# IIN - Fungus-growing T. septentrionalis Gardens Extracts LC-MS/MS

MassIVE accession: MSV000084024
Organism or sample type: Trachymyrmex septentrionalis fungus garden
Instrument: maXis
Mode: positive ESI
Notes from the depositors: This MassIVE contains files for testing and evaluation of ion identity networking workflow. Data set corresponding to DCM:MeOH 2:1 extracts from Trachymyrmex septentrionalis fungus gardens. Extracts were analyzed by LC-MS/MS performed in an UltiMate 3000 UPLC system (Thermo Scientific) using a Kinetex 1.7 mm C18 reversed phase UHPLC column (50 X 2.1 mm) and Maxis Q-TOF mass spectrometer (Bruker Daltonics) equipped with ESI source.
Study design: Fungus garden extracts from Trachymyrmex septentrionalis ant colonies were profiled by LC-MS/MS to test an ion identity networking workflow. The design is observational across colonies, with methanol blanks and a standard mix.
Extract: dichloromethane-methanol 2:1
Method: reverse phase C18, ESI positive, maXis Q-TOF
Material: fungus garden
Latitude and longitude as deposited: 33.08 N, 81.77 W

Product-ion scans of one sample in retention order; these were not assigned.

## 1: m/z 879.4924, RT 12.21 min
184.0749:4 283.0176:39 284.0183:7 286.9875:100 287.9951:10 304.9976:7 376.2948:4 575.5015:9 601.2702:4 879.4922:73

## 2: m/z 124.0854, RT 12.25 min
107.0565:26 108.0507:13 108.0644:14 122.0919:12 124.0860:100

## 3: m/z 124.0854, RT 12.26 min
96.0695:12 107.0528:10 107.0709:16 109.9404:7 122.0986:9 124.0850:100

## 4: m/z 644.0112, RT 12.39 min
114.9800:13 134.9787:13 137.1230:15 159.9637:10 443.7303:10 458.7407:11 482.7357:11 507.6796:13 622.0282:10 644.0095:100

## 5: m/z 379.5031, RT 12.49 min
100.9749:20 115.9572:100 149.9490:18 229.9080:15 274.9333:16 277.9574:15 325.8152:17 333.0164:15 336.9396:15 351.9593:21

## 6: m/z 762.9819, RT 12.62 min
248.8548:9 540.0059:32 602.0185:27 622.0255:9 675.9461:10 677.9644:100 678.9620:15 695.9731:41 721.9555:66 739.9763:14

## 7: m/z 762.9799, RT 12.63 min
256.9018:13 540.0005:14 602.0092:21 677.9618:100 693.9778:16 695.9716:49 705.9795:15 721.9510:62 722.9584:26 739.9637:26

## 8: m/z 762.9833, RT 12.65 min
455.9811:14 540.0123:14 602.0226:37 677.9628:100 695.9792:56 696.9802:29 719.9556:12 721.9535:91 722.9586:12 739.9654:15

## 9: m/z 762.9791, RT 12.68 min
477.9926:23 502.0024:15 540.0047:26 602.0239:29 603.0242:18 677.9647:100 678.9616:29 695.9666:54 721.9512:68 739.9617:24

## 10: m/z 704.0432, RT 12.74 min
220.9307:8 264.9114:9 340.8777:8 375.8123:10 444.0186:8 458.8097:8 602.0140:9 623.0242:11 642.6494:12 644.0109:100

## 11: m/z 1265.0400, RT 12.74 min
282.8805:7 567.6850:10 602.0048:5 622.0284:7 644.0121:100 645.0212:29 706.0289:6 721.9480:5 810.4081:8 934.7406:6

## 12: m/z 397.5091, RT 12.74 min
113.9600:18 115.9570:100 115.9761:14 133.9674:50 277.9605:17 286.9671:21 298.9716:16 316.9771:15 337.9832:17 348.9795:16

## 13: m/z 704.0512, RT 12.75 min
226.9602:13 248.8727:16 329.7583:15 471.1982:14 570.7484:14 570.8345:14 622.0556:23 643.9589:19 644.0272:100 645.0189:15

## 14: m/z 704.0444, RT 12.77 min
284.8911:9 299.8941:8 546.6639:8 551.7823:10 602.0239:8 622.0312:16 639.8334:10 644.0141:100 645.0163:15 698.0170:9

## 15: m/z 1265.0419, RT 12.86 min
522.7358:6 590.7183:7 622.0279:20 642.4352:6 644.0074:100 644.0836:8 644.9736:11 645.0174:23 723.0261:10 796.3159:9

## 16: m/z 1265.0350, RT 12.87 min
442.7970:10 614.3117:10 622.0217:12 644.0174:100 645.0156:38 646.0040:14 653.8642:11 824.3451:18 1004.3950:10 1134.1541:13

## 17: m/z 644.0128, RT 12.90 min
168.0024:35 273.3226:39 275.8418:66 350.7617:35 393.9631:41 427.7679:37 546.6838:35 560.6522:48 601.9965:41 602.0349:100

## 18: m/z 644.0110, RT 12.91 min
270.9321:10 336.8304:10 337.1853:9 390.7695:12 520.0184:10 542.0057:11 601.9564:11 602.0179:45 622.0312:10 644.0140:100

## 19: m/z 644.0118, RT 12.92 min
208.8839:9 267.9481:7 354.1180:9 393.7598:8 563.0680:7 582.0001:11 602.0323:19 603.0244:8 619.9598:8 644.0122:100

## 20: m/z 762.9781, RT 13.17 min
125.9895:21 415.9751:20 540.0117:24 602.0300:66 622.0292:31 677.9631:100 695.9784:80 721.9583:83 722.9688:40 739.9660:61

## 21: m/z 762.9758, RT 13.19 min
316.9545:18 413.9731:19 509.7250:18 602.0206:32 677.9648:100 678.9778:26 695.9855:26 721.9562:44 722.9595:18 739.9687:31

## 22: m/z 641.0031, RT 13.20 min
246.0314:16 300.9790:19 311.0634:16 331.0112:16 383.3161:23 465.7570:16 488.7991:18 582.0308:26 602.0225:100 603.0260:79

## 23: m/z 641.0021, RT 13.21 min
290.9789:26 332.9390:23 344.8950:27 398.9964:20 456.7779:28 462.9265:29 601.9793:38 602.0256:100 602.9857:23 603.0328:36

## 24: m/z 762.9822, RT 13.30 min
540.0044:24 602.0312:35 644.0181:25 677.9709:100 678.9697:20 695.9817:46 721.9718:52 722.9717:21 739.9665:50 741.9756:23

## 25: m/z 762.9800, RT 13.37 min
540.1970:24 596.9197:15 602.0335:53 677.8202:14 677.9640:100 679.0033:23 695.9757:26 721.9445:74 722.9645:18 724.0320:17

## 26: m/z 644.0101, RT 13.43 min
99.9950:14 100.9932:24 307.9239:15 393.9678:19 428.9674:13 522.0081:12 581.9932:20 602.0217:29 603.0358:45 644.0090:100

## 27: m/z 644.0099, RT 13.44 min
262.9150:9 319.9953:11 320.8029:11 387.9873:9 413.9930:10 517.9969:9 538.0104:11 602.0292:36 619.9532:8 644.0135:100

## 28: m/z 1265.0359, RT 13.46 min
557.7045:7 578.8986:12 622.0321:8 623.5269:8 638.7743:5 644.0143:100 645.0141:16 838.2245:7 889.9647:6 1112.7847:10

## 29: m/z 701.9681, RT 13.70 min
515.8428:10 538.0684:11 582.0176:8 602.0186:20 619.9778:8 622.0291:9 644.0104:100 645.0880:20 685.9736:9 694.8859:9

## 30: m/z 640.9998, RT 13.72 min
269.9772:15 455.9826:15 507.9054:16 540.0196:17 602.0295:100 602.1022:18 603.0278:17 604.0394:15 619.9573:35 641.0087:16

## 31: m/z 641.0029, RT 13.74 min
300.9840:13 312.9662:10 360.8376:11 455.9839:11 536.7173:9 540.0080:26 550.7672:9 582.0132:11 602.0255:100 603.0181:14

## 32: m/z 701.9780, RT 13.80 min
232.9256:14 312.9042:13 316.8566:18 539.9971:18 602.0227:47 615.9318:12 644.0096:100 645.0100:29 673.9330:12 695.9570:14

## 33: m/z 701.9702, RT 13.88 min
296.0248:7 428.7584:14 492.6747:8 517.9994:7 525.7383:7 602.0331:8 605.0060:7 622.0194:8 644.0090:100 685.9955:10

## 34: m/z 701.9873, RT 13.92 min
306.9231:22 351.0073:14 361.0231:18 394.0156:17 582.0177:15 601.9825:13 602.0301:22 644.0104:100 644.9190:17 645.0243:17

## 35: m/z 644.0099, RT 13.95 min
219.8285:9 288.9881:9 309.9515:8 492.8002:8 538.0202:8 599.0604:8 602.0300:39 603.0160:13 639.9897:10 644.0168:100

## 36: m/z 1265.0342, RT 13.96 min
591.8600:18 599.8777:10 601.5844:12 607.8615:12 644.0228:100 646.0318:8 698.6085:8 829.5294:10 1005.0062:10 1208.8256:7

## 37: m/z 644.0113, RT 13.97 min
192.9347:13 308.9565:13 455.9554:12 517.9996:17 520.7322:13 562.0299:18 602.0221:83 603.0199:16 639.9810:14 644.0058:100

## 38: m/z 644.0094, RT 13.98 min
248.9707:15 518.2149:13 538.0190:16 542.0089:13 562.0240:14 582.0085:40 602.0160:45 603.0011:20 641.0029:20 644.0111:100
